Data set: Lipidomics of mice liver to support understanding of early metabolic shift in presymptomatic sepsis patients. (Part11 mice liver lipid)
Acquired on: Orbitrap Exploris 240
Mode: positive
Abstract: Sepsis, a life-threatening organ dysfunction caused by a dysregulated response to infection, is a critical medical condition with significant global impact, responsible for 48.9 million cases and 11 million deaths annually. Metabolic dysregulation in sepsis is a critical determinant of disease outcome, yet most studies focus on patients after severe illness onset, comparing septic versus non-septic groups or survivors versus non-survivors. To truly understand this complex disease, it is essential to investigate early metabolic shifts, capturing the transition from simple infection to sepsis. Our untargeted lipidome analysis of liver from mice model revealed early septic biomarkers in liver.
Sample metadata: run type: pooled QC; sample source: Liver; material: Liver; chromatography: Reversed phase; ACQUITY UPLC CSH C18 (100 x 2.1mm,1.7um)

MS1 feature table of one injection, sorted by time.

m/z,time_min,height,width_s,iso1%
874.556,7.78,9.2e5,12,-
1076.286,7.78,7.1e5,5,-
906.312,7.78,5.7e5,9,-
1002.265,7.78,5.3e5,10,-
1208.846,7.78,4.9e5,5,-
714.250,7.78,4.9e5,7,-
936.526,7.78,4.9e5,4,-
297.082,7.78,3.5e5,12,-
743.280,7.79,9.5e5,7,-
360.363,7.79,6.2e5,16,-
864.525,7.79,6.1e5,12,-
873.162,7.79,6.0e5,10,-
1075.289,7.79,6.0e5,7,-
968.541,7.79,5.4e5,10,-
803.555,7.79,5.2e5,9,-
857.186,7.79,3.8e5,3,-
742.281,7.80,1.2e6,7,-
717.588,7.80,8.2e5,8,-
721.164,7.80,6.3e5,6,-
372.102,7.80,6.0e5,7,-
831.568,7.80,5.4e5,14,-
412.272,7.80,4.5e5,6,-
908.294,7.81,1.6e6,8,87
593.159,7.81,1.4e6,8,-
842.567,7.81,9.6e5,7,-
817.195,7.81,7.3e5,8,-
907.317,7.81,6.0e5,6,-
869.540,7.81,5.1e5,12,-
447.118,7.81,4.2e5,4,-
688.215,7.82,1.1e6,11,45
788.544,7.82,8.9e5,8,-
807.068,7.82,7.3e5,11,-
595.157,7.82,6.7e5,7,-
856.584,7.82,6.4e5,9,57
804.061,7.82,5.0e5,7,-
891.545,7.83,7.2e5,11,68
796.078,7.83,7.2e5,8,-
987.220,7.83,7.0e5,10,-
1498.083,7.83,5.2e5,7,80
875.157,7.83,3.8e5,7,-
388.394,7.84,9.9e5,19,-
913.196,7.84,9.3e5,8,76
836.198,7.84,8.6e5,10,85
594.158,7.84,8.5e5,7,-
818.193,7.84,7.9e5,7,71
816.593,7.84,6.4e5,6,-
446.121,7.84,4.8e5,10,-
857.673,7.84,4.6e5,10,-
880.261,7.85,2.5e6,8,87
813.609,7.85,1.6e6,6,43
816.551,7.85,1.4e6,8,53
894.276,7.85,9.9e5,10,-
912.199,7.85,9.7e5,8,-
895.277,7.85,9.0e5,8,87
599.504,7.85,8.7e5,8,40
759.999,7.85,7.5e5,7,-
859.183,7.85,4.7e5,7,-
1480.038,7.86,5.2e6,5,86
988.215,7.86,7.3e5,10,-
1162.774,7.86,5.3e5,5,-
778.473,7.88,1.6e6,9,42
795.573,7.88,9.8e5,10,-
843.573,7.88,5.6e5,10,-
580.495,7.89,4.2e5,5,-
720.553,7.90,2.6e6,7,38
782.029,7.90,1.0e6,8,-
858.185,7.90,5.1e5,5,-
846.457,7.91,5.7e5,10,-
794.569,7.92,6.9e5,14,-
716.523,7.93,1.5e6,5,-
846.600,7.97,1.0e6,6,-
792.591,7.98,2.6e6,10,70
1164.137,7.98,1.6e6,5,-
909.247,8.00,2.6e6,9,-
231.571,8.00,2.1e6,9,-
227.022,8.00,1.7e6,12,-
925.427,8.01,4.5e6,10,89
1167.134,8.01,1.5e6,6,109
266.999,8.01,1.4e6,10,-
227.447,8.01,1.2e6,9,-
951.283,8.02,5.4e6,10,-
950.284,8.02,4.7e6,3,-
939.287,8.02,4.3e6,7,61
429.089,8.02,3.9e6,7,45
938.287,8.02,3.8e6,7,-
225.043,8.02,3.0e6,9,-
926.077,8.02,2.8e6,4,-
880.282,8.02,2.1e6,5,-
519.139,8.02,1.9e6,5,-
911.247,8.02,1.9e6,7,-
950.198,8.02,1.8e6,10,-
415.037,8.02,1.6e6,9,-
231.314,8.02,1.6e6,5,-
1221.204,8.02,1.6e6,10,120
248.059,8.02,1.5e6,8,-
231.064,8.02,1.5e6,10,-
283.030,8.02,1.1e6,5,-
231.814,8.02,1.0e6,10,-
203.086,8.03,4.9e6,10,-
925.114,8.03,4.8e6,8,85
371.101,8.03,4.4e6,8,37
965.297,8.03,3.8e6,9,-
356.070,8.03,3.7e6,8,-
231.071,8.03,3.3e6,8,-
445.120,8.03,3.2e6,8,45
231.321,8.03,2.3e6,8,-
975.281,8.03,1.8e6,9,75
227.451,8.03,1.6e6,12,-
223.064,8.03,1.3e6,8,-
270.975,8.03,1.3e6,3,-
285.010,8.04,4.9e6,8,-
357.067,8.04,2.5e6,8,-
281.051,8.04,1.9e6,7,-
231.820,8.04,1.3e6,10,-
269.978,8.04,1.2e6,10,-
949.196,8.05,4.7e6,7,-
308.026,8.05,2.8e6,9,-
925.080,8.05,2.5e6,7,-
927.424,8.05,2.1e6,7,-
653.125,8.06,4.6e6,10,64
834.224,8.06,3.8e6,9,64
878.283,8.06,3.1e6,8,89
906.314,8.06,2.2e6,9,-
894.225,8.06,1.6e6,3,-
341.018,8.06,1.4e6,10,-
762.200,8.06,1.2e6,5,-
833.224,8.07,3.6e6,9,-
892.293,8.07,1.1e6,5,-
780.551,8.07,8.1e5,15,-
910.218,8.09,1.3e6,4,-
859.231,8.09,8.1e5,8,-
788.519,8.10,3.8e6,11,49
906.607,8.10,2.0e6,8,-
876.158,8.13,3.1e6,10,59
628.194,8.13,8.0e5,17,-
821.190,8.14,2.0e6,9,42
747.151,8.14,1.8e6,7,44
775.594,8.14,1.4e6,10,55
1482.054,8.14,1.2e6,7,-
752.607,8.15,3.2e6,8,-
879.243,8.15,2.8e6,6,-
867.247,8.15,1.5e6,5,88
754.662,8.15,6.0e5,4,-
727.143,8.15,5.9e5,5,-
834.600,8.16,3.6e6,10,-
878.241,8.16,3.0e6,6,-
866.245,8.16,1.6e6,5,-
761.580,8.16,6.9e5,7,-
575.504,8.16,4.6e5,8,-
745.154,8.17,3.2e6,6,59
818.607,8.17,2.9e6,9,54
1483.059,8.17,1.1e6,6,52
554.175,8.17,5.3e5,5,-
735.496,8.18,8.6e5,7,34
703.215,8.18,5.0e5,6,-
830.565,8.19,1.2e6,10,-
754.474,8.19,8.6e5,10,-
1225.198,8.19,5.5e5,7,-
728.142,8.19,5.1e5,5,-
1001.271,8.19,4.6e5,6,-
1000.269,8.19,3.9e5,10,-
738.505,8.20,3.9e6,10,39
1165.138,8.20,3.2e6,8,-
1167.136,8.20,1.9e6,9,73
790.534,8.20,1.2e6,12,46
730.541,8.20,1.2e6,8,46
800.474,8.20,9.5e5,9,-
824.546,8.20,6.4e5,6,-
864.526,8.20,3.6e5,8,-
792.550,8.21,1.8e6,8,50
1432.037,8.21,1.8e6,6,86
1222.198,8.21,1.5e6,10,83
1220.198,8.21,1.1e6,10,-
789.610,8.21,9.1e5,8,39
833.585,8.21,8.1e5,9,-
822.457,8.21,6.4e5,9,48
760.486,8.21,6.0e5,8,63
874.555,8.21,4.8e5,8,-
1454.020,8.21,4.2e5,5,77
718.487,8.21,3.5e5,5,-
1193.166,8.22,7.1e5,10,-
1164.138,8.23,3.2e6,8,-
1166.136,8.23,2.9e6,8,-
822.540,8.23,2.6e6,8,44
751.470,8.23,7.3e5,6,-
989.214,8.23,5.6e5,15,-
1195.167,8.23,5.1e5,8,-
716.604,8.23,4.8e5,7,-
770.029,8.23,4.4e5,5,-
413.801,8.23,4.3e5,6,-
763.202,8.23,3.8e5,3,-
941.286,8.23,3.7e5,8,-
1169.134,8.24,6.3e5,10,-
1163.232,8.24,4.5e5,8,-
411.770,8.24,4.2e5,6,-
892.543,8.24,3.7e5,7,-
741.195,8.26,5.4e6,8,-
748.528,8.26,4.6e6,8,51
1104.171,8.26,2.3e6,9,101
1192.166,8.26,6.0e5,10,-
868.538,8.26,5.7e5,11,-
805.265,8.27,4.4e6,7,78
743.195,8.27,2.9e6,8,45
986.220,8.27,1.0e6,17,90
1194.165,8.27,6.6e5,11,-
803.249,8.27,3.9e5,5,-
804.264,8.28,5.2e6,8,-
819.280,8.28,1.9e6,9,76
781.187,8.28,1.1e6,8,66
832.294,8.28,6.7e5,7,-
833.295,8.28,6.4e5,8,-
834.295,8.28,6.1e5,7,37
1160.234,8.28,4.8e5,10,116
669.155,8.28,4.1e5,8,-
742.196,8.29,3.5e6,9,-
818.278,8.29,2.3e6,11,-
797.162,8.29,1.2e6,7,60
1132.200,8.29,4.0e5,7,104
770.570,8.29,3.8e5,8,62
745.194,8.30,5.8e5,7,-
984.236,8.31,5.1e5,10,-
728.266,8.33,8.4e5,7,66
967.282,8.33,7.9e5,8,-
546.486,8.33,6.6e5,8,42
524.504,8.34,8.2e5,8,45
968.267,8.34,7.6e5,9,-
966.281,8.34,6.4e5,6,-
792.592,8.35,6.3e5,14,-
506.493,8.35,5.7e5,8,-
941.229,8.36,6.5e5,10,71
965.295,8.36,4.8e5,22,-
940.228,8.38,6.8e5,9,-
970.262,8.39,5.5e5,10,-
969.262,8.39,5.1e5,10,-
836.198,8.40,1.2e6,12,79
656.525,8.41,1.2e6,9,47
648.557,8.41,3.6e5,7,37
661.480,8.42,1.6e6,7,46
371.240,8.42,6.8e5,19,-
814.560,8.42,3.7e5,8,55
778.538,8.43,3.0e6,9,49
627.439,8.43,2.2e6,7,40
677.454,8.43,1.5e6,7,50
634.541,8.43,9.2e5,7,48
864.230,8.43,7.7e5,12,78
684.557,8.43,6.4e5,7,55
786.503,8.43,5.9e5,11,-
611.465,8.44,2.4e6,7,40
606.509,8.44,1.8e6,9,44
1484.068,8.44,5.8e5,7,69
818.566,8.45,1.1e6,7,53
826.490,8.45,6.4e5,10,54
793.555,8.45,6.1e5,9,-
764.520,8.46,2.9e6,11,47
832.583,8.46,1.5e6,8,42
794.564,8.46,7.6e5,7,42
815.628,8.46,5.0e5,8,53
780.490,8.46,4.7e5,10,45
848.472,8.47,5.7e5,12,45
774.544,8.50,9.5e5,11,62
283.206,8.51,5.0e5,13,-
1062.217,8.51,3.7e5,15,-
1044.204,8.53,7.1e5,9,100
853.249,8.53,5.9e5,10,-
612.535,8.55,4.0e5,9,52
596.169,8.56,1.6e6,8,58
822.601,8.56,1.1e6,13,47
1014.210,8.64,6.9e5,9,40
768.590,8.66,3.8e6,11,49
996.200,8.66,1.7e6,9,92
975.083,8.66,8.5e5,9,93
982.185,8.67,4.7e6,9,90
1010.216,8.67,2.6e6,9,92
766.538,8.68,4.2e6,15,51
834.601,8.68,3.1e6,11,54
911.218,8.68,1.8e6,11,90
1075.288,8.68,1.3e6,9,95
1074.287,8.68,1.2e6,9,-
875.182,8.70,1.5e6,9,89
788.520,8.70,3.7e5,13,53
889.232,8.70,3.7e5,7,-
728.266,8.71,1.3e6,13,-
729.267,8.71,9.5e5,12,72
939.249,8.71,9.3e5,8,86
754.538,8.71,4.2e5,9,56
910.218,8.72,2.0e6,12,-
807.572,8.73,1.1e6,3,-
852.234,8.73,9.4e5,7,80
938.247,8.73,8.9e5,11,-
880.261,8.74,7.3e5,11,87
834.219,8.74,3.9e5,9,82
794.566,8.80,4.8e5,11,58
760.200,8.82,9.5e5,10,73
1148.305,8.82,6.7e5,10,102
1150.304,8.83,7.9e5,9,69
794.606,8.84,4.0e6,15,55
706.541,8.90,5.7e5,9,48
1160.232,8.91,3.1e6,11,110
632.525,8.92,2.6e6,9,44
1146.216,8.92,1.2e6,9,96
711.496,8.92,6.0e5,8,35
727.471,8.92,4.3e5,8,-
674.572,8.92,3.5e5,10,55
1132.200,8.93,3.3e6,9,102
637.481,8.93,2.2e6,7,43
653.454,8.93,1.9e6,8,42
660.557,8.93,9.3e5,7,45
1125.100,8.93,5.3e5,8,75
661.481,8.93,4.3e5,9,42
1130.186,8.94,6.1e5,9,106
746.509,8.94,5.3e5,9,-
799.604,8.96,1.3e6,16,32
677.455,8.96,4.2e5,8,69
656.526,8.97,5.6e5,10,44
820.622,8.98,5.3e5,10,63
987.542,8.98,4.0e5,10,-
834.518,8.99,1.6e6,3,75
832.582,8.99,7.4e5,8,64
834.436,8.99,6.0e5,6,-
892.652,8.99,4.8e5,8,82
976.525,8.99,4.1e5,11,-
744.590,9.00,2.9e6,9,48
854.074,9.00,1.0e6,7,37
931.254,9.00,7.3e5,9,-
921.565,9.00,5.3e5,5,64
753.586,9.00,3.7e5,8,-
731.606,9.02,5.1e6,9,52
918.554,9.02,1.7e6,10,57
990.562,9.02,9.6e5,10,60
1018.557,9.02,7.6e5,9,64
437.279,9.02,5.9e5,9,39
1263.386,9.02,5.8e5,6,-
718.247,9.02,4.8e5,8,-
933.256,9.02,4.1e5,8,54
915.546,9.02,4.0e5,8,87
954.280,9.03,4.0e6,10,90
202.078,9.03,3.8e6,9,-
798.601,9.03,2.6e6,14,-
924.571,9.03,1.5e6,9,-
803.162,9.03,9.5e5,7,52
845.591,9.03,8.2e5,6,97
203.086,9.03,8.2e5,10,-
941.558,9.03,6.1e5,9,52
208.653,9.03,6.0e5,8,25
954.155,9.03,5.9e5,10,79
1077.288,9.03,4.8e5,12,-
1296.374,9.03,4.4e5,7,228
926.575,9.03,4.4e5,5,-
907.689,9.03,4.4e5,8,76
878.639,9.03,3.5e5,10,-
714.250,9.04,3.1e6,8,69
886.341,9.04,1.6e6,8,81
1072.234,9.04,1.3e6,16,87
909.229,9.04,1.2e6,8,-
853.573,9.04,1.2e6,6,63
948.176,9.04,5.7e5,8,91
822.599,9.04,4.2e5,10,-
887.568,9.04,4.1e5,9,131
889.577,9.04,4.0e5,6,-
934.202,9.04,4.0e5,8,-
968.295,9.05,1.4e6,8,82
857.083,9.05,1.2e6,8,-
986.539,9.05,8.6e5,8,-
931.199,9.05,6.8e5,8,77
1262.886,9.05,5.8e5,6,-
947.180,9.05,5.4e5,11,-
954.549,9.05,4.7e5,9,-
892.213,9.06,5.5e6,9,82
929.248,9.06,3.4e6,9,49
983.312,9.06,1.9e6,10,82
982.311,9.06,1.8e6,10,-
910.222,9.06,1.8e6,10,85
801.161,9.06,1.4e6,9,76
792.554,9.06,9.6e5,10,49
436.778,9.06,7.7e5,11,-
908.239,9.06,7.6e5,8,-
925.577,9.06,7.0e5,11,-
914.540,9.06,6.1e5,10,-
703.215,9.06,3.8e5,27,-
908.522,9.06,3.5e5,7,-
750.543,9.07,2.2e6,14,-
1075.296,9.07,7.0e5,10,98
1074.294,9.07,5.6e5,9,-
1087.251,9.07,4.0e5,15,100
203.081,9.07,3.8e5,11,-
882.600,9.09,4.0e5,7,46
768.554,9.10,2.5e6,11,48
756.550,9.11,3.6e6,9,39
1102.264,9.11,1.3e6,11,53
1100.267,9.11,1.1e6,12,-
751.547,9.11,1.1e6,14,-
772.526,9.11,9.2e5,7,37
818.523,9.13,3.5e5,10,51
1086.251,9.13,3.5e5,17,-
654.211,9.15,5.0e5,9,64
1101.266,9.16,1.0e6,15,-
660.557,9.18,5.3e5,9,-
632.525,9.20,1.3e6,9,46
637.480,9.20,1.1e6,9,47
653.454,9.20,8.5e5,11,45
